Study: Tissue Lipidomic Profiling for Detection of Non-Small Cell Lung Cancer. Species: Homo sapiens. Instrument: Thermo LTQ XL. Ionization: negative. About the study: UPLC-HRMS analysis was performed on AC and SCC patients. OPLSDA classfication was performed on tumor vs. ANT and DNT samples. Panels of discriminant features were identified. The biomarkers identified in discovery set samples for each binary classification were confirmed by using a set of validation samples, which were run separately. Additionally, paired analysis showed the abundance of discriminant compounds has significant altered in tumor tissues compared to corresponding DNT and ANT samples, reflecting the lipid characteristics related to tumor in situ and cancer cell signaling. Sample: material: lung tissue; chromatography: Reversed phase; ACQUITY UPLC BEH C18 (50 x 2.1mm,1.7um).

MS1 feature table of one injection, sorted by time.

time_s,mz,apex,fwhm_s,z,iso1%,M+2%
880,140.024,1.9e5,158,-,-,-
880,143.035,1.3e5,47,-,-,-
880,1041.802,8.0e4,9,-,-,-
880,340.130,7.3e4,20,-,-,-
882,980.770,2.6e5,8,1,65,-
883,680.657,4.0e5,7,1,46,-
883,1037.781,3.5e5,9,1,71,29
883,299.919,2.4e5,35,-,-,-
883,918.718,2.0e5,8,1,62,-
883,1014.790,1.7e5,14,1,89,-
883,944.734,9.0e4,8,-,-,-
883,758.593,8.5e4,22,-,-,-
884,1026.776,2.6e5,13,1,67,24
884,132.055,1.4e5,132,-,-,-
885,121.039,3.6e5,193,-,-,-
885,131.035,1.3e5,14,-,-,-
885,1052.792,9.6e4,9,1,91,-
885,711.669,8.8e4,5,-,-,-
886,218.051,1.5e5,36,-,-,-
886,748.683,7.4e4,5,-,-,-
887,158.974,4.9e5,37,-,-,-
887,118.040,1.4e5,124,-,-,-
887,145.051,1.3e5,49,-,-,-
887,964.776,1.0e5,14,-,-,-
889,739.658,9.6e5,8,1,47,13
889,988.775,6.6e5,9,1,63,27
889,714.638,3.4e5,8,1,49,-
889,856.682,3.0e5,8,-,-,-
889,766.694,7.5e4,7,-,-,-
889,836.645,7.3e4,5,-,-,-
890,804.574,6.0e5,8,1,54,13
890,985.798,1.2e5,7,1,68,-
890,1011.814,9.1e4,7,-,-,-
891,938.760,3.1e5,7,1,67,-
891,355.953,7.7e4,28,-,-,-
892,162.066,7.6e4,33,-,-,-
892,112.988,7.3e4,16,-,-,-
893,148.051,1.8e5,181,-,-,-
893,239.028,1.2e5,31,-,-,-
893,358.952,1.2e5,26,-,-,-
